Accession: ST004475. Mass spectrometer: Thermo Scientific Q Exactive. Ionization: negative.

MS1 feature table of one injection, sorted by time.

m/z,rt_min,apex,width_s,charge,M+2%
303.145,15.41,4.6e4,6,-,-
137.072,15.41,4.5e4,6,-,-
137.061,15.41,4.3e4,3,-,-
305.161,15.41,4.3e4,6,-,-
95.050,15.41,3.9e4,10,-,-
113.036,15.41,3.9e4,29,-,-
128.072,15.41,3.8e4,2,-,-
127.015,15.41,3.7e4,6,-,-
92.025,15.41,3.7e4,13,-,-
257.139,15.41,3.6e4,6,-,-
118.993,15.41,3.5e4,6,-,-
168.067,15.41,3.5e4,19,-,-
148.044,15.41,3.4e4,8,-,-
307.140,15.41,3.3e4,6,-,-
187.134,15.41,3.3e4,6,-,-
235.182,15.41,3.2e4,2,-,-
136.863,15.41,3.2e4,12,-,-
140.036,15.41,3.2e4,5,-,-
104.035,15.41,3.2e4,4,-,-
165.997,15.41,3.2e4,12,-,-
158.072,15.41,3.1e4,20,-,-
319.140,15.41,3.0e4,6,-,-
186.113,15.41,3.0e4,7,-,-
221.155,15.41,2.9e4,3,-,-
301.129,15.41,2.9e4,10,-,-
143.046,15.41,2.9e4,4,-,-
195.103,15.41,2.8e4,8,-,-
74.024,15.43,2.8e5,7,-,-
102.056,15.43,2.0e5,15,-,-
184.098,15.43,1.9e5,3,-,-
140.964,15.43,1.8e5,4,-,-
88.040,15.43,1.1e5,7,-,-
97.041,15.43,8.6e4,5,-,-
221.067,15.43,6.7e4,17,-,-
115.004,15.43,6.4e4,15,-,-
110.036,15.43,5.6e4,27,-,-
196.073,15.43,5.3e4,2,-,-
165.067,15.43,5.0e4,6,-,-
139.051,15.43,4.9e4,6,-,-
111.057,15.43,3.6e4,4,-,-
115.051,15.43,3.5e4,16,-,-
99.020,15.43,3.4e4,23,-,-
196.994,15.45,3.7e4,62,-,-
141.071,15.46,1.8e5,19,-,-
145.098,15.46,9.3e4,6,-,-
121.072,15.46,3.8e4,33,-,-
100.004,15.47,8.3e4,4,-,-
87.020,15.47,8.2e4,11,-,-
202.026,15.47,5.3e4,25,-,-
130.059,15.47,5.0e4,17,-,-
299.006,15.47,3.3e4,17,-,-
131.083,15.47,3.2e4,13,-,-
116.973,15.47,3.1e4,8,-,-
77.015,15.47,2.8e4,12,-,-
203.023,15.48,6.0e4,24,-,-
159.939,15.48,3.5e4,12,-,-
158.939,15.49,1.6e5,18,-,-
505.988,15.52,3.7e4,14,-,-
115.004,15.53,6.6e4,12,-,-
94.992,15.54,3.0e4,15,-,-
174.992,15.55,2.0e5,23,-,-
140.964,15.55,1.2e5,3,-,-
143.916,15.55,1.1e5,17,-,-
98.972,15.55,9.3e4,5,-,-
260.892,15.55,3.0e4,14,-,-
96.976,15.56,1.6e5,12,-,-
215.838,15.56,1.5e5,15,-,-
117.929,15.56,1.1e5,12,-,-
163.025,15.56,1.0e5,9,-,-
298.932,15.56,7.2e4,12,-,-
217.836,15.56,7.0e4,13,-,-
177.040,15.56,6.6e4,20,-,-
136.892,15.56,6.6e4,6,-,-
105.955,15.56,4.6e4,38,-,-
118.927,15.56,3.0e4,9,-,-
134.895,15.57,1.8e5,7,-,-
99.926,15.57,1.7e5,17,-,-
129.019,15.57,1.1e5,21,-,-
336.887,15.57,9.0e4,10,-,-
179.056,15.57,6.5e4,12,-,-
173.009,15.57,6.3e4,8,-,-
197.895,15.57,6.0e4,5,-,-
114.934,15.57,5.6e4,11,-,-
205.035,15.57,5.5e4,8,-,-
254.959,15.57,4.4e4,8,-,-
434.864,15.57,4.2e4,7,-,-
456.846,15.57,3.4e4,9,-,-
175.025,15.57,3.0e4,10,-,-
171.911,15.57,2.8e4,5,-,-
216.928,15.58,3.4e5,12,-,-
133.051,15.58,8.7e4,27,-,-
161.914,15.58,3.4e4,10,-,-
219.051,15.58,3.0e4,12,-,-
117.056,15.59,2.7e5,2,-,-
116.035,15.59,2.3e5,2,-,-
131.071,15.59,2.0e5,5,-,-
130.051,15.59,1.3e5,2,-,-
118.051,15.59,1.2e5,2,-,-
137.036,15.59,1.0e5,26,-,-
144.067,15.59,9.3e4,2,-,-
158.082,15.59,8.4e4,2,-,-
92.034,15.59,7.4e4,3,-,-
110.025,15.59,5.8e4,13,-,-
139.020,15.59,5.6e4,7,-,-
94.972,15.59,4.9e4,18,-,-
236.903,15.59,4.6e4,7,-,-
141.030,15.59,4.4e4,7,-,-
153.017,15.59,3.5e4,10,-,-
128.072,15.59,3.0e4,14,-,-
159.965,15.60,1.8e5,26,-,-
314.905,15.60,1.5e5,7,-,-
292.923,15.60,1.1e5,7,-,-
198.918,15.60,8.1e4,8,-,-
412.882,15.60,7.2e4,6,-,-
274.872,15.60,5.6e4,6,-,-
334.880,15.60,4.0e4,6,-,-
532.841,15.60,3.4e4,5,-,-
140.977,15.60,3.2e4,22,-,-
254.913,15.61,2.4e5,8,-,-
242.080,15.61,6.1e4,5,-,-
80.963,15.61,3.8e4,16,-,-
314.880,15.61,3.5e4,8,-,-
189.040,15.61,3.2e4,29,-,-
158.925,15.61,3.1e4,7,-,-
78.981,15.62,6.6e4,10,-,-
356.862,15.62,3.4e4,7,-,-
234.914,15.63,5.4e4,37,-,-
280.910,15.63,3.9e4,41,-,-
198.983,15.63,2.8e4,46,-,-
168.043,15.63,2.8e4,6,-,-
124.052,15.64,1.8e5,4,-,-
141.070,15.64,1.3e5,8,-,-
346.260,15.64,1.3e5,4,-,-
99.047,15.64,1.0e5,3,-,-
352.213,15.64,9.5e4,2,-,-
224.166,15.64,9.4e4,4,-,-
215.051,15.64,7.3e4,3,-,-
417.322,15.64,7.0e4,28,-,-
151.051,15.64,6.8e4,20,-,-
165.078,15.64,6.5e4,4,-,-
143.092,15.64,6.0e4,3,-,-
127.051,15.64,5.4e4,10,-,-
197.093,15.64,4.8e4,14,-,-
153.067,15.64,4.8e4,3,-,-
171.087,15.64,4.6e4,2,-,-
221.155,15.64,4.3e4,5,-,-
141.067,15.64,4.2e4,8,-,-
235.181,15.64,3.9e4,5,-,-
109.030,15.64,3.8e4,7,-,-
150.067,15.64,3.7e4,3,-,-
155.083,15.64,3.4e4,16,-,-
187.134,15.64,3.4e4,8,-,-
145.071,15.64,3.3e4,9,-,-
276.895,15.64,3.0e4,37,-,-
168.078,15.64,2.8e4,5,-,-
96.960,15.65,3.2e5,4,-,-
175.946,15.65,3.8e4,50,-,-
96.939,15.66,1.7e5,4,-,-
269.212,15.66,1.2e5,9,-,-
297.243,15.66,9.0e4,12,-,-
271.228,15.66,8.4e4,4,-,-
213.150,15.66,8.2e4,9,-,-
158.082,15.66,8.1e4,4,-,-
138.980,15.66,8.0e4,6,-,-
144.067,15.66,7.0e4,3,-,-
172.098,15.66,6.4e4,7,-,-
173.118,15.66,6.3e4,6,-,-
125.055,15.66,4.0e4,4,-,-
299.259,15.66,4.0e4,5,-,-
201.150,15.66,3.8e4,9,-,-
255.197,15.66,3.8e4,5,-,-
140.072,15.66,3.1e4,8,-,-
168.103,15.66,2.9e4,13,-,-
215.165,15.66,2.9e4,6,-,-
152.046,15.66,2.9e4,18,-,-
213.113,15.66,2.8e4,12,-,-
191.105,15.67,5.5e4,9,-,-
252.924,15.68,8.1e4,132,-,-
200.943,15.69,9.3e4,122,-,-
140.964,15.70,1.0e5,6,-,-
120.987,15.71,3.1e4,6,-,-
279.233,15.72,3.1e4,17,-,-
301.217,15.73,6.1e4,20,-,-
299.202,15.73,5.6e4,17,-,-
303.233,15.73,4.6e4,13,-,-
77.015,15.74,3.8e4,4,-,-
115.004,15.75,3.3e4,67,-,-
389.291,15.76,3.3e5,29,-,-
184.098,15.76,1.0e5,3,-,-
125.036,15.76,5.0e4,6,-,-
173.957,15.76,3.2e4,4,-,-
380.869,15.76,3.1e4,68,-,-
346.260,15.77,9.5e4,3,-,-
118.051,15.77,8.4e4,5,-,-
352.213,15.77,7.2e4,2,-,-
165.078,15.77,6.7e4,2,-,-
196.073,15.77,5.2e4,4,-,-
143.092,15.77,4.6e4,3,-,-
157.108,15.77,4.0e4,2,-,-
152.083,15.77,3.9e4,2,-,-
